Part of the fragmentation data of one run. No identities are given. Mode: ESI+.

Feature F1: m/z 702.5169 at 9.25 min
111.084 (16), 115.074 (19), 117.091 (61), 175.134 (45), 177.113 (18), 186.127 (26), 206.139 (14), 233.174 (61), 325.224 (16), 337.102 (100), 338.108 (29), 365.131 (41), 369.078 (29), 377.319 (43), 423.127 (19), 425.151 (21), 425.315 (16), 447.291 (28), 465.333 (23), 482.372 (17), 505.335 (17), 540.458 (79), 541.466 (27), 542.444 (87), 563.367 (14), 687.482 (29), 699.465 (24), 700.501 (27)

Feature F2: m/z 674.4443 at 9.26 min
83.049 (13), 163.072 (18), 205.083 (12), 223.063 (15), 252.133 (12), 277.065 (44), 278.071 (22), 279.121 (37), 297.131 (18), 305.064 (100), 306.070 (24), 323.075 (82), 333.134 (20), 337.103 (55), 351.142 (17), 365.137 (44), 379.140 (97), 380.142 (42), 407.203 (34), 429.235 (20), 435.201 (44), 453.202 (16), 509.266 (16), 617.288 (13), 657.471 (17), 671.341 (16), 671.472 (14), 672.500 (19)

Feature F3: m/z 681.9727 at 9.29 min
87.045 (11), 117.088 (5), 133.085 (5), 197.007 (14), 203.128 (5), 215.016 (16), 229.139 (6), 261.166 (5), 271.077 (12), 289.091 (7), 327.146 (10), 337.103 (45), 338.105 (9), 345.151 (16), 365.133 (97), 366.137 (40), 367.141 (7), 401.220 (26), 435.295 (5), 457.280 (11), 509.414 (8), 664.608 (7), 670.976 (7), 679.395 (100), 679.501 (8), 679.556 (5), 680.403 (53), 680.457 (9)

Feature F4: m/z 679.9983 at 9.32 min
145.083 (6), 157.119 (10), 197.007 (9), 203.129 (9), 206.152 (7), 210.010 (5), 229.051 (6), 233.181 (7), 265.158 (7), 273.205 (8), 289.204 (6), 305.273 (7), 314.270 (7), 315.283 (7), 321.245 (9), 337.101 (91), 338.104 (17), 365.133 (100), 366.138 (32), 389.253 (5), 408.312 (5), 509.403 (9), 543.252 (6), 553.429 (7), 647.501 (7), 662.630 (6), 677.387 (20), 677.492 (9)

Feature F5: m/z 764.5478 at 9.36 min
80.950 (13), 172.095 (16), 173.093 (12), 175.104 (10), 177.112 (14), 184.069 (60), 185.072 (19), 251.138 (10), 283.260 (43), 291.236 (9), 325.212 (10), 337.098 (17), 365.144 (16), 447.322 (13), 451.346 (11), 459.198 (11), 459.317 (10), 566.477 (12), 567.484 (10), 584.488 (100), 585.485 (63), 586.497 (15), 602.501 (26), 603.490 (12), 621.417 (17), 745.534 (15), 746.502 (11), 761.557 (11)

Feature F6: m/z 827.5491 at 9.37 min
133.088 (20), 157.101 (10), 161.097 (10), 175.131 (12), 177.120 (12), 179.116 (11), 191.175 (9), 198.983 (9), 215.127 (10), 260.205 (10), 261.224 (10), 262.254 (11), 271.258 (9), 287.166 (10), 309.264 (14), 311.294 (22), 323.115 (9), 339.225 (9), 345.249 (11), 365.135 (9), 380.360 (10), 400.956 (10), 499.367 (15), 821.056 (11), 823.520 (11), 825.572 (19), 825.648 (17), 827.546 (100)

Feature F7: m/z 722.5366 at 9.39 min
115.075 (100), 117.089 (23), 142.101 (11), 157.121 (26), 184.073 (16), 185.119 (20), 197.117 (11), 233.168 (11), 255.170 (12), 291.218 (12), 301.206 (11), 301.704 (11), 309.279 (19), 338.109 (13), 347.232 (18), 447.289 (20), 503.314 (12), 505.328 (11), 585.413 (83), 586.410 (35), 587.417 (13), 621.333 (14), 640.437 (12), 716.053 (11), 719.411 (14), 719.466 (17), 720.476 (11), 720.604 (15)

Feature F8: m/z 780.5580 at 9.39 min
100.114 (8), 113.056 (8), 146.983 (8), 184.073 (34), 211.164 (9), 215.132 (20), 259.152 (22), 262.218 (8), 265.113 (8), 287.210 (9), 291.212 (8), 309.274 (32), 333.315 (8), 337.101 (18), 343.259 (12), 351.147 (8), 372.225 (8), 433.165 (10), 477.376 (8), 585.413 (21), 699.495 (8), 763.600 (8), 777.404 (19), 777.458 (13), 777.711 (8), 778.397 (14), 778.554 (22), 780.565 (100)

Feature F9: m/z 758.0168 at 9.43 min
117.094 (30), 157.124 (21), 175.128 (30), 184.072 (63), 215.146 (17), 233.173 (31), 243.213 (19), 244.165 (44), 273.181 (21), 291.216 (28), 389.246 (30), 445.278 (18), 447.286 (21), 488.326 (16), 505.334 (24), 560.504 (23), 561.505 (21), 563.383 (24), 594.510 (17), 679.452 (36), 722.559 (50), 723.558 (18), 737.514 (16), 745.517 (20), 754.547 (27), 755.442 (25), 755.561 (57), 758.018 (100)

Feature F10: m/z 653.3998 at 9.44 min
89.061 (7), 97.079 (7), 105.033 (5), 109.098 (7), 117.073 (6), 125.097 (7), 133.093 (7), 137.098 (8), 139.115 (6), 167.079 (7), 221.061 (5), 237.071 (5), 238.916 (7), 302.218 (6), 311.294 (97), 312.299 (31), 337.103 (100), 338.101 (24), 366.948 (6), 399.240 (6), 424.373 (7), 439.368 (10), 440.258 (6), 585.412 (33), 586.403 (15), 587.424 (6), 607.395 (13), 651.450 (14)

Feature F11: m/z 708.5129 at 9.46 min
87.032 (5), 131.111 (4), 133.087 (6), 145.090 (4), 200.124 (5), 253.139 (4), 276.182 (5), 287.181 (6), 311.292 (4), 319.214 (6), 337.214 (8), 349.256 (6), 365.131 (24), 366.139 (7), 377.318 (4), 415.224 (5), 439.285 (4), 447.283 (5), 475.315 (4), 585.414 (5), 650.310 (5), 705.379 (100), 705.456 (13), 705.504 (6), 706.176 (7), 706.387 (76), 706.523 (8), 706.818 (7)

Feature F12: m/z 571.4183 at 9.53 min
143.009 (5), 153.058 (4), 167.105 (5), 169.030 (5), 181.092 (5), 187.112 (4), 189.133 (4), 190.111 (3), 208.141 (4), 217.082 (4), 217.116 (5), 221.083 (4), 280.202 (4), 287.140 (3), 290.214 (3), 293.179 (3), 313.302 (5), 337.100 (3), 378.375 (3), 387.270 (4), 394.313 (3), 453.306 (3), 526.410 (4), 554.447 (4), 555.399 (4), 568.421 (4), 569.440 (11), 571.421 (100)

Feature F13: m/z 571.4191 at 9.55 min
133.087 (6), 137.131 (9), 145.104 (6), 151.141 (7), 190.100 (7), 198.111 (7), 217.097 (7), 231.057 (10), 261.108 (6), 268.286 (6), 276.084 (6), 289.193 (6), 302.145 (7), 337.101 (10), 365.132 (8), 387.228 (6), 401.274 (8), 401.377 (7), 425.324 (6), 427.313 (6), 429.175 (6), 443.283 (5), 471.286 (6), 507.382 (8), 512.325 (5), 556.456 (10), 569.442 (36), 571.418 (100)

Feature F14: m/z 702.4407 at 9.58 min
113.058 (5), 175.135 (5), 177.016 (4), 221.004 (5), 223.023 (25), 233.181 (5), 249.004 (21), 251.017 (8), 257.032 (5), 267.012 (19), 276.996 (6), 295.008 (94), 296.009 (14), 311.003 (10), 313.018 (100), 314.019 (12), 315.021 (6), 321.061 (5), 323.073 (5), 333.036 (7), 351.069 (11), 369.080 (25), 370.083 (9), 379.134 (4), 425.135 (9), 426.146 (5), 481.208 (6), 651.337 (5)

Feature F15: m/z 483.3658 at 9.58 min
74.916 (6), 95.085 (6), 107.084 (8), 111.120 (8), 121.100 (7), 133.065 (7), 143.085 (6), 152.148 (8), 177.117 (7), 191.110 (6), 197.138 (7), 252.866 (7), 265.261 (5), 267.159 (6), 267.200 (5), 380.269 (7), 464.419 (7), 466.381 (6), 481.365 (18), 483.371 (100)

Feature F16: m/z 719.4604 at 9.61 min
157.017 (15), 209.011 (15), 211.022 (13), 237.013 (22), 239.016 (16), 255.012 (15), 264.993 (28), 283.010 (47), 311.002 (19), 311.077 (30), 321.057 (13), 333.036 (39), 337.103 (21), 349.133 (14), 367.150 (39), 385.072 (15), 389.097 (16), 395.130 (17), 423.206 (20), 424.206 (22), 509.385 (13), 525.268 (29), 526.274 (14), 531.365 (17), 667.340 (20), 717.461 (28), 717.534 (21), 719.469 (100)

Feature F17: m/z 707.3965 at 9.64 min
223.029 (1), 225.038 (1), 251.021 (1), 295.008 (2), 296.012 (2), 297.024 (12), 298.028 (2), 315.033 (11), 316.036 (1), 333.039 (4), 365.137 (5), 366.141 (1), 371.092 (2), 505.277 (2), 521.192 (2), 551.279 (1), 577.264 (5), 578.262 (2), 579.276 (2), 595.267 (2), 605.325 (2), 607.349 (2), 633.327 (1), 651.337 (13), 652.337 (4), 653.352 (5), 654.346 (1), 707.397 (100)

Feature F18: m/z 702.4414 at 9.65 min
177.017 (4), 205.010 (4), 221.003 (8), 223.025 (19), 249.002 (29), 251.019 (5), 267.015 (30), 276.998 (4), 295.009 (100), 296.011 (7), 297.023 (59), 313.018 (71), 314.018 (14), 315.033 (53), 316.036 (7), 323.079 (11), 333.036 (7), 351.070 (9), 369.079 (43), 370.086 (8), 371.098 (15), 379.135 (7), 425.145 (17), 426.145 (4), 427.161 (7), 481.198 (5), 483.221 (4), 702.445 (8)

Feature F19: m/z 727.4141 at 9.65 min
81.082 (3), 177.112 (4), 295.001 (7), 313.020 (20), 317.210 (4), 333.035 (8), 333.202 (4), 337.103 (5), 343.258 (4), 363.181 (3), 365.136 (13), 369.077 (4), 447.265 (4), 476.383 (3), 484.371 (3), 533.309 (4), 597.280 (4), 598.310 (4), 653.353 (3), 667.324 (4), 671.359 (11), 723.390 (12), 724.391 (20), 724.498 (4), 725.413 (13), 725.528 (7), 725.605 (5), 727.412 (100)

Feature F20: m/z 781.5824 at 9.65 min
99.080 (13), 115.076 (18), 117.092 (100), 157.121 (25), 158.127 (15), 175.133 (95), 176.136 (21), 184.072 (20), 217.178 (14), 233.174 (86), 244.165 (17), 291.218 (38), 302.211 (13), 337.108 (18), 349.252 (27), 389.252 (19), 407.299 (13), 447.295 (31), 456.311 (12), 465.337 (23), 558.419 (13), 563.372 (31), 621.418 (13), 710.408 (20), 737.507 (14), 778.546 (19), 779.462 (72), 779.541 (30)

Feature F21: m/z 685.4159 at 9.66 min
124.084 (5), 157.121 (6), 164.078 (5), 207.036 (10), 223.026 (19), 225.032 (7), 226.042 (5), 239.026 (6), 249.006 (15), 251.023 (10), 269.009 (5), 269.028 (8), 276.995 (6), 279.012 (11), 295.007 (24), 297.025 (100), 298.027 (16), 313.014 (22), 315.033 (64), 333.044 (8), 371.095 (11), 389.228 (6), 403.245 (6), 427.163 (5), 473.376 (5), 682.514 (6), 683.434 (6), 683.524 (8)

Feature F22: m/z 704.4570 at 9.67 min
179.035 (6), 207.027 (8), 223.022 (11), 225.038 (16), 249.002 (11), 251.018 (10), 267.014 (13), 269.029 (7), 295.008 (26), 296.011 (6), 297.023 (100), 298.026 (14), 313.020 (24), 315.033 (98), 316.035 (15), 323.076 (8), 333.046 (6), 353.082 (5), 365.135 (8), 369.078 (6), 371.095 (26), 379.136 (5), 427.155 (9), 428.161 (4), 483.219 (5), 651.334 (13), 701.462 (6), 702.458 (5)

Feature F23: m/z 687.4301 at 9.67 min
179.034 (9), 183.033 (5), 207.029 (7), 208.028 (5), 211.026 (11), 223.025 (8), 224.025 (4), 225.037 (5), 226.042 (7), 227.126 (4), 249.002 (6), 251.015 (20), 255.010 (5), 267.010 (7), 295.007 (13), 297.023 (100), 298.028 (7), 301.017 (15), 315.034 (90), 316.041 (17), 317.044 (5), 333.047 (6), 357.081 (5), 371.090 (10), 372.099 (4), 427.161 (5), 685.521 (8), 687.438 (9)

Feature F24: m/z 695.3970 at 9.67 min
107.089 (4), 165.094 (4), 182.161 (5), 184.884 (4), 215.171 (4), 227.122 (4), 233.079 (4), 233.170 (4), 261.127 (4), 311.298 (4), 325.198 (5), 389.249 (4), 399.239 (5), 419.208 (5), 491.375 (6), 507.366 (3), 509.383 (5), 521.270 (10), 539.278 (3), 583.258 (5), 593.324 (6), 594.333 (5), 621.315 (8), 622.318 (4), 639.338 (7), 640.332 (4), 693.450 (7), 695.397 (100)

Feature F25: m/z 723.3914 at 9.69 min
149.058 (1), 237.001 (1), 283.262 (1), 315.025 (1), 323.146 (1), 333.039 (3), 337.104 (4), 343.096 (1), 349.134 (1), 368.146 (1), 389.098 (1), 397.385 (1), 424.208 (1), 425.199 (1), 555.210 (2), 575.292 (1), 593.252 (1), 593.332 (1), 599.429 (2), 600.432 (1), 611.271 (6), 612.272 (2), 667.329 (14), 667.411 (1), 668.330 (5), 721.412 (4), 721.488 (2), 723.392 (100)

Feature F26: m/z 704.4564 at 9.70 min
207.028 (5), 223.022 (6), 225.039 (17), 249.001 (7), 251.017 (8), 267.014 (6), 269.031 (7), 295.007 (14), 296.009 (4), 297.024 (100), 298.027 (13), 299.031 (3), 313.019 (11), 315.035 (98), 316.038 (12), 323.077 (5), 333.039 (7), 337.103 (7), 365.133 (7), 369.079 (7), 371.095 (16), 372.099 (3), 425.140 (4), 427.159 (9), 483.222 (5), 651.330 (10), 701.459 (4), 702.458 (3)

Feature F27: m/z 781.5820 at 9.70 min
99.081 (31), 115.074 (26), 117.090 (98), 157.123 (40), 175.133 (91), 186.124 (51), 215.143 (39), 233.173 (100), 244.163 (32), 273.183 (40), 291.216 (67), 302.209 (24), 309.223 (34), 337.104 (27), 349.259 (39), 389.252 (28), 393.297 (56), 407.297 (50), 413.269 (33), 425.308 (24), 447.290 (34), 465.341 (26), 505.330 (32), 563.374 (45), 621.418 (40), 679.453 (43), 779.454 (51), 781.582 (46)

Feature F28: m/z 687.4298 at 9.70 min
90.980 (4), 107.089 (4), 165.018 (4), 179.036 (4), 189.110 (6), 207.028 (11), 225.041 (29), 226.036 (4), 227.019 (4), 229.032 (7), 251.019 (8), 269.030 (13), 279.230 (4), 293.209 (6), 295.012 (7), 297.022 (100), 298.027 (10), 301.018 (5), 313.020 (8), 315.035 (66), 316.027 (6), 323.072 (5), 333.045 (5), 369.239 (4), 371.099 (12), 427.155 (5), 685.482 (5), 685.520 (7)

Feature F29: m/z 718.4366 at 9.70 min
237.004 (11), 239.086 (16), 255.011 (7), 267.086 (19), 283.013 (5), 293.063 (14), 295.154 (14), 296.162 (10), 311.003 (9), 311.075 (7), 323.148 (23), 324.147 (6), 329.014 (9), 339.069 (9), 349.127 (8), 367.137 (26), 395.132 (11), 397.220 (24), 398.227 (6), 423.127 (5), 423.201 (100), 424.203 (33), 497.271 (24), 498.276 (11), 525.265 (18), 526.277 (8), 715.501 (7), 716.498 (6)

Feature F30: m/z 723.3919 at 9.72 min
151.111 (2), 287.025 (2), 305.041 (2), 309.239 (3), 325.153 (2), 333.039 (10), 334.040 (2), 337.104 (31), 407.107 (2), 424.199 (2), 425.202 (2), 445.161 (2), 449.141 (2), 498.266 (2), 593.260 (2), 593.336 (2), 611.259 (5), 612.276 (2), 621.332 (7), 622.325 (3), 623.343 (2), 667.332 (19), 668.333 (6), 669.320 (3), 719.463 (2), 721.418 (12), 721.521 (3), 723.393 (100)

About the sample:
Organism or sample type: Homo sapiens
Instrument: maXis
Study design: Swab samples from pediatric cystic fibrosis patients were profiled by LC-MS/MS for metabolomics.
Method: maXis LC-MS/MS
Clinical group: pediatric cystic fibrosis
Data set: Pediatric CF samples
